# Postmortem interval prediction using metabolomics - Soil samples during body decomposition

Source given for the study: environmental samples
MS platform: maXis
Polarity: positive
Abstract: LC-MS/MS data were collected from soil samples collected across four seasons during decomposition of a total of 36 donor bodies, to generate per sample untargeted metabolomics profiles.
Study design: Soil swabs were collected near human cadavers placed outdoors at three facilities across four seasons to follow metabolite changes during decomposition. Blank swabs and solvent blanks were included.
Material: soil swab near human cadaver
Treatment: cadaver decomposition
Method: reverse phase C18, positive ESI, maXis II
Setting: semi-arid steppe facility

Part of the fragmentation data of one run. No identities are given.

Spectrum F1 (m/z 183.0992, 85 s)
183.1003 [999]
99.9391 [40]

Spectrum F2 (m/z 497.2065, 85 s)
337.1043 [999]
338.1075 [324]
337.0453 [154]
137.0641 [45]
87.0676 [41]
261.1113 [34]
183.0925 [32]
235.0461 [30]
270.1179 [28]
305.0289 [27]
337.0066 [27]
304.8790 [26]
374.0153 [22]
242.9928 [20]
339.1090 [20]

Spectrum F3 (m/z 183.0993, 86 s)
159.9715 [999]
113.9653 [235]
165.0859 [160]
139.0741 [155]

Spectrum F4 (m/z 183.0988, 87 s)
183.0976 [999]
159.9759 [158]
165.0888 [92]
177.9718 [87]
113.9616 [85]
167.1153 [82]
141.9592 [78]

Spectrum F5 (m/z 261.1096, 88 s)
196.1024 [999]
174.1134 [825]
192.0319 [713]
251.9641 [682]
254.9130 [539]

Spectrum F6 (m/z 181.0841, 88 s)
181.0805 [999]
159.9701 [329]
166.1417 [171]
88.9020 [79]
105.0457 [61]

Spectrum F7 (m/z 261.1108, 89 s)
227.0831 [999]
207.1371 [733]
142.0520 [666]
214.0082 [613]
245.2300 [599]
183.0968 [586]
243.1357 [533]

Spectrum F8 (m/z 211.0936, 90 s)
149.0593 [999]
211.0928 [620]
149.0309 [457]
105.0349 [399]
115.0825 [160]
81.0649 [146]
168.9961 [143]
150.0614 [138]
165.0507 [129]
193.0882 [107]
166.0969 [101]
167.0746 [95]
122.0779 [93]
195.1258 [84]
148.1812 [56]
149.1696 [48]

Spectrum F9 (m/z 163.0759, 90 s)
105.0288 [999]
106.0228 [494]

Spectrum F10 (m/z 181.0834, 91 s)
181.0824 [999]
159.9697 [192]
141.9521 [101]
163.1476 [90]
157.9650 [52]
97.9751 [50]
83.0232 [17]

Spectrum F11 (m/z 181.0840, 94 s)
181.0820 [999]
165.0859 [65]
177.9825 [42]
159.9669 [41]
168.0102 [38]
149.0128 [27]
105.0332 [18]

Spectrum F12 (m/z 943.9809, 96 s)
943.9865 [999]
487.9607 [180]
339.0435 [157]
365.1285 [146]
592.2128 [127]
614.0580 [125]
441.9521 [116]
790.9832 [107]
299.9350 [102]
771.1875 [102]
626.0880 [100]
273.1427 [96]
771.1056 [96]
709.1978 [93]
717.0341 [91]
286.9573 [86]
547.0121 [84]
518.9052 [75]
884.2001 [75]
751.0899 [73]
561.0811 [68]
942.3138 [68]
479.0959 [66]
642.1310 [64]
786.7687 [52]
932.3393 [36]
433.6944 [32]

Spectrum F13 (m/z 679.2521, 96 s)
365.1356 [999]
337.1023 [495]
366.1426 [215]
338.1067 [88]
337.0320 [52]
365.0527 [48]
367.1437 [48]
366.0691 [35]
160.9755 [28]
200.0192 [27]
337.2531 [23]
244.0755 [21]

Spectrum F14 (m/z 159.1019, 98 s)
141.0934 [999]
159.1046 [517]
97.0674 [298]
141.0654 [263]
128.9535 [171]
83.0506 [108]
144.9008 [57]
125.0036 [54]

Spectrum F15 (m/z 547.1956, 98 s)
337.1025 [999]
233.0804 [188]
338.1098 [170]
339.2181 [48]
269.0319 [44]
336.9599 [44]
384.0121 [43]
209.0826 [36]
427.9916 [35]
185.1361 [33]
232.1693 [32]
515.1143 [31]
281.0993 [29]
402.1208 [29]
277.9880 [28]
163.0277 [27]
105.0293 [26]
235.1073 [26]
545.0942 [26]
176.0642 [25]
202.0404 [24]
385.1029 [24]
247.9392 [23]
415.1125 [23]
249.0294 [23]
214.0967 [22]
348.1250 [22]
365.1372 [22]

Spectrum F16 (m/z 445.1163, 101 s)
233.0806 [999]
235.1042 [367]
303.0695 [357]
290.9887 [342]
334.0977 [321]
337.1000 [310]
245.0712 [295]
417.0740 [295]
307.1678 [264]
261.1169 [233]
427.1414 [228]
234.0815 [217]
205.0421 [212]
245.0435 [202]
429.3635 [197]
201.0103 [191]
207.0319 [191]
403.1353 [186]
415.0979 [181]
443.1102 [171]
259.0347 [160]
223.0795 [62]

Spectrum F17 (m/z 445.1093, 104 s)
233.0695 [999]
315.0968 [412]
337.0907 [348]
261.1140 [318]
332.0963 [273]
234.0795 [268]
331.1729 [268]
190.7845 [258]
232.9958 [243]
405.2075 [243]
389.1063 [239]
400.0548 [234]
270.1183 [189]
132.0952 [184]
247.0543 [179]
342.1272 [179]
179.0617 [169]
399.0862 [169]
443.0742 [154]
415.0741 [144]
443.1142 [119]
236.0519 [114]
326.7547 [114]
427.2046 [109]
443.2905 [99]
255.1238 [65]

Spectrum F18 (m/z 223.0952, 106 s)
223.0975 [999]
204.0653 [314]
165.0729 [290]
109.0716 [203]
177.0576 [187]
205.0878 [183]
193.2476 [80]

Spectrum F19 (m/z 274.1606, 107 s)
274.1641 [999]
228.1586 [844]
201.1946 [209]
175.0075 [197]
144.0991 [194]
270.0979 [179]
149.0024 [170]
195.0123 [158]
211.1466 [158]
149.1178 [152]
171.0263 [149]
257.1035 [149]
164.1448 [146]
208.1354 [146]
227.1839 [146]
258.0614 [140]
193.1422 [134]
156.1001 [131]
159.0753 [128]
88.1159 [122]
213.1972 [122]
209.1223 [113]
176.0850 [110]
229.1551 [95]
240.0124 [66]

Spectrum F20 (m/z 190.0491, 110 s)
190.0467 [999]
167.0311 [176]
162.0558 [166]
125.1030 [148]
107.0846 [130]

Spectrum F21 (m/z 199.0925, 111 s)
199.0906 [999]
165.1024 [256]
183.1007 [249]
93.0652 [210]
105.0296 [191]
181.0674 [188]
141.0904 [157]
166.0646 [122]
122.0690 [119]

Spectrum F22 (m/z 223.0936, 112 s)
223.0904 [999]
186.0596 [127]
164.0678 [118]
121.0627 [114]
158.0639 [92]
159.0633 [54]
205.0622 [48]
149.0352 [43]
165.0649 [42]
204.0644 [36]
140.9202 [34]
121.0985 [31]
205.1111 [26]
206.0881 [26]
177.1141 [15]
212.9826 [12]

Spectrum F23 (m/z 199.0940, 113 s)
199.0922 [999]
112.0457 [319]
121.0700 [294]
183.1071 [280]
139.9748 [227]
189.0418 [213]
181.0784 [195]
182.0855 [188]
162.0545 [184]
174.9412 [184]
185.0493 [184]
182.1121 [174]
105.0293 [166]
181.0681 [149]
181.0352 [81]
163.1377 [78]
180.9985 [64]

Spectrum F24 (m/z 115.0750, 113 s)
115.0773 [999]
97.0974 [298]
97.0697 [200]
97.0386 [151]

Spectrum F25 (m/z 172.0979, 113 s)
172.0973 [999]
126.0958 [343]
153.0921 [248]
125.0889 [211]
150.0085 [165]
85.0701 [125]
129.9637 [100]
105.0367 [93]
126.0645 [79]
120.9800 [74]

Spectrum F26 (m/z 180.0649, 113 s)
105.0381 [999]
139.0720 [776]
106.0330 [630]
123.0181 [494]
127.0288 [456]

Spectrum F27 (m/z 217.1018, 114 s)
183.1068 [999]
144.0854 [747]
170.1304 [343]
170.0918 [339]
199.1070 [291]
158.1460 [243]
198.0976 [235]
170.1523 [221]
215.0332 [217]
180.0637 [209]
172.1216 [178]
197.0507 [174]
183.0743 [161]
200.1645 [156]
201.0871 [143]
105.0281 [135]
196.9994 [130]
181.0744 [117]
201.1563 [117]
132.8951 [61]

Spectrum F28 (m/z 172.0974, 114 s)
172.0975 [999]
135.0812 [280]
160.0786 [211]
84.9273 [183]
127.0615 [177]
155.1111 [154]
84.9636 [140]
126.0937 [117]
150.0160 [103]
105.0371 [80]

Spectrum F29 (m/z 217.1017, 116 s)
217.0991 [999]
183.1025 [931]
170.1517 [736]
181.0883 [321]
215.0200 [321]
184.0982 [272]
201.0990 [269]
144.0830 [230]
170.1209 [230]
200.1711 [217]
153.0866 [214]
141.0956 [208]
199.0865 [208]
93.0740 [201]
105.0364 [191]
198.0872 [191]
200.1588 [188]
156.1333 [178]
160.9885 [178]
165.0869 [178]
120.0829 [175]
203.0029 [175]
201.0658 [172]
159.0583 [165]
121.0828 [162]
175.1140 [156]
171.1373 [140]
158.1208 [136]

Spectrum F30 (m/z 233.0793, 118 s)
233.0771 [999]
135.0488 [40]
215.0926 [39]
197.0107 [37]
217.1173 [36]
163.0748 [35]
188.8351 [35]
189.0564 [28]
158.8344 [28]
187.1015 [22]
171.0583 [18]
199.1225 [16]
106.0297 [14]

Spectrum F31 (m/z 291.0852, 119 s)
139.0413 [999]
123.0443 [815]
165.0554 [457]
207.0691 [267]
147.0467 [191]
161.0619 [187]
139.0157 [124]
273.0782 [112]
169.0315 [109]
181.0441 [107]
289.1305 [106]
166.0599 [92]
189.0489 [79]
164.9760 [72]
257.1446 [71]
124.0169 [69]
163.0387 [67]
249.0439 [67]
179.0336 [61]
156.0769 [60]
105.0326 [58]
151.0415 [58]
243.1011 [56]
245.0654 [54]
140.0455 [49]
123.0030 [48]
109.0653 [47]
177.0576 [45]

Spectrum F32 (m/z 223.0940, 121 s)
105.0368 [999]
179.1066 [963]
219.0582 [871]
196.0441 [799]
107.0555 [236]

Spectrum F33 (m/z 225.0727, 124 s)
225.0740 [999]
141.9537 [171]
173.0316 [101]
179.0283 [76]
189.1318 [73]
209.1401 [73]
221.0518 [69]
163.0433 [63]
184.9823 [61]
208.1265 [61]
207.1058 [57]
165.0589 [54]
160.0396 [52]
188.0355 [52]
197.0449 [51]
211.0294 [44]

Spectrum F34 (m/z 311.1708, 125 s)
311.1678 [999]
110.0742 [238]
156.0749 [213]
156.1067 [120]
224.0639 [120]
265.1632 [78]
293.1351 [66]
225.0719 [61]
151.0353 [55]
182.0645 [53]
93.0391 [47]
263.0906 [43]
236.0499 [42]
167.0655 [41]
180.1380 [38]
277.1120 [38]
218.0440 [35]
224.0249 [34]
289.0361 [33]
244.9753 [32]
265.1235 [31]
111.0637 [30]
230.1359 [30]
253.2525 [29]
309.1650 [28]
294.1565 [27]
201.0449 [26]
293.0399 [25]

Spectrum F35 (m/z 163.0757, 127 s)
163.0722 [999]
105.0324 [619]
91.0597 [131]
147.1119 [127]
106.0071 [94]

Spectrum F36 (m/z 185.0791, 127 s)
185.0754 [999]
154.0422 [140]
149.1023 [125]
141.0493 [78]
170.0602 [37]
166.1667 [34]

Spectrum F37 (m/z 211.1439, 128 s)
211.1451 [999]
193.1329 [470]
149.0618 [301]
149.0410 [104]
165.1364 [99]
105.0301 [58]
193.1066 [52]
135.1134 [48]
194.1228 [44]
175.1177 [43]
110.0744 [40]
176.9728 [40]
192.0338 [37]
195.1455 [36]
155.0616 [29]
194.1744 [29]

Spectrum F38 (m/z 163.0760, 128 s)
163.0776 [999]
105.0342 [317]
139.9832 [135]
121.1023 [107]

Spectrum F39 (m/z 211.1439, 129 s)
211.1428 [999]
193.1279 [275]
149.0592 [201]
165.1389 [53]
105.0287 [45]
193.0904 [36]
195.1174 [34]
194.1279 [31]
150.0618 [28]
179.0321 [26]
195.0980 [23]
109.0827 [21]
200.0732 [21]
99.0369 [20]
108.0698 [19]
115.1113 [19]
169.1238 [18]
122.0268 [17]
167.0934 [17]
185.1061 [16]
165.1165 [15]
168.1010 [14]
174.1172 [14]
133.0473 [11]
167.0637 [10]
151.0683 [7]

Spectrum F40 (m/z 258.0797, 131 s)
105.0746 [999]
126.0154 [909]
133.0669 [892]
105.0623 [754]
197.0650 [614]
175.1025 [565]
125.0940 [508]
241.1047 [500]
136.1116 [491]
146.0677 [483]
196.1363 [483]
225.1360 [483]
239.1271 [475]
200.1179 [434]
214.1428 [434]
108.0136 [393]
161.0915 [385]
165.0717 [385]
240.1713 [377]
125.0568 [369]
211.1300 [369]
235.0440 [369]
185.0923 [344]
223.1014 [344]
181.0753 [336]
201.1116 [327]
249.0461 [327]
241.0808 [303]

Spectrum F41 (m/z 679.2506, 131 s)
365.1352 [999]
337.0995 [468]
366.1387 [205]
338.0934 [73]
367.1389 [50]
337.0317 [39]
365.2361 [23]

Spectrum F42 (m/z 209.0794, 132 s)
209.0764 [999]
190.1211 [91]
149.0632 [80]
194.0338 [57]
105.0296 [52]
137.0587 [50]
139.0763 [49]
199.1618 [49]
159.0097 [43]
160.9867 [41]
135.0802 [36]
150.0598 [36]
178.1245 [33]
192.0900 [33]
190.0743 [32]
195.0563 [30]
167.1160 [29]
179.0326 [25]
133.0912 [21]
157.0472 [17]

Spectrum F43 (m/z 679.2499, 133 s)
365.1339 [999]
337.1049 [832]
366.1418 [275]
338.1078 [214]
339.1121 [61]
337.0428 [51]
190.1412 [36]
676.1945 [36]
367.1390 [33]
185.0840 [31]
366.0252 [31]
347.1308 [29]
504.1638 [28]
300.0161 [24]
677.1808 [24]
470.1306 [22]
251.0604 [20]

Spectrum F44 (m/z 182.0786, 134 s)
182.0796 [999]
165.1403 [405]
174.0817 [303]
163.0768 [280]
164.0955 [272]
163.0623 [242]
94.0703 [223]
95.0876 [223]
137.0644 [208]
97.0246 [193]
137.0221 [189]
141.9761 [163]
165.0971 [159]
159.9596 [155]
141.9652 [148]

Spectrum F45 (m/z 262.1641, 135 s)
262.1655 [999]
184.1354 [315]
182.1470 [88]
226.1463 [85]
200.1591 [80]
218.1347 [56]
185.1307 [48]
191.1118 [48]
244.1419 [40]
125.0631 [38]
125.0958 [37]
260.1534 [37]
180.1467 [34]
227.1546 [34]
145.1087 [33]
243.1411 [33]
201.1408 [33]
116.0657 [31]
202.1425 [31]
245.1078 [31]
144.8619 [29]
149.0972 [29]
97.0167 [28]
138.1302 [28]
243.8076 [28]
120.0836 [27]
197.0777 [27]
153.0683 [26]

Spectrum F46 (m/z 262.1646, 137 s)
184.1228 [999]
116.0729 [982]
184.1421 [925]
226.1205 [616]
215.1414 [491]
198.1539 [468]
202.0487 [422]
166.1019 [400]
226.1418 [388]
246.1468 [388]
191.1172 [371]
125.0301 [365]
221.0355 [365]
218.1059 [360]
243.1127 [331]
219.1289 [291]
243.1458 [285]
260.1979 [274]
180.1383 [268]
235.1017 [245]
120.0856 [217]
202.1490 [217]
215.0129 [217]
244.0437 [217]
208.1282 [183]
200.0977 [131]
227.0842 [91]
214.8414 [80]

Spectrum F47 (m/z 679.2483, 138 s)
365.1325 [999]
337.1028 [497]
366.1372 [208]
337.0461 [59]
338.1027 [58]
365.0527 [38]
367.1334 [25]
366.0732 [21]

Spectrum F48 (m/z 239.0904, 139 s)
163.0813 [999]
105.0322 [964]
165.0798 [929]
100.0794 [521]
179.0469 [521]
163.0531 [460]
203.0661 [452]
193.0826 [417]
219.1155 [417]
221.1509 [417]
195.1231 [391]
194.0718 [382]
147.1084 [356]
164.0793 [330]
195.0965 [321]
205.0833 [321]
223.1570 [295]
163.1851 [200]
221.0960 [174]
163.1439 [139]

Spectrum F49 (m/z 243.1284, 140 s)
197.1326 [999]
199.0993 [504]
99.0757 [383]
241.1180 [383]
127.0699 [359]
132.1007 [335]
179.1099 [310]
86.0974 [296]
86.0834 [291]
179.0698 [276]
226.1094 [276]
183.0961 [272]
132.0697 [262]
213.0842 [252]
241.0712 [252]
184.0941 [247]
197.0829 [242]
161.0908 [238]
172.0541 [238]
191.1415 [238]
198.1313 [238]
174.9642 [233]
207.1248 [233]
217.0670 [233]
163.0742 [228]
185.0769 [228]
153.0872 [213]
226.1460 [213]

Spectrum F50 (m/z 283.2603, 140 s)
265.2563 [999]
185.1513 [628]
143.0997 [588]
167.0722 [537]
182.1689 [497]
247.2502 [463]
265.0742 [451]
266.1630 [423]
120.0804 [417]
262.0735 [394]
213.1897 [360]
191.0939 [354]
207.1259 [348]
88.1152 [337]
225.1104 [308]
256.0866 [308]
178.0932 [303]
166.0206 [297]
283.2578 [297]
247.2272 [286]
161.0557 [280]
259.0594 [280]
265.1418 [280]
266.2062 [280]
237.1404 [268]
111.0746 [263]
111.0911 [263]
164.1031 [263]

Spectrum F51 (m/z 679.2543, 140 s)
365.1357 [999]
337.1021 [410]
366.1396 [190]
338.1015 [88]
367.1389 [52]
199.1008 [24]
337.0266 [23]
249.0737 [21]
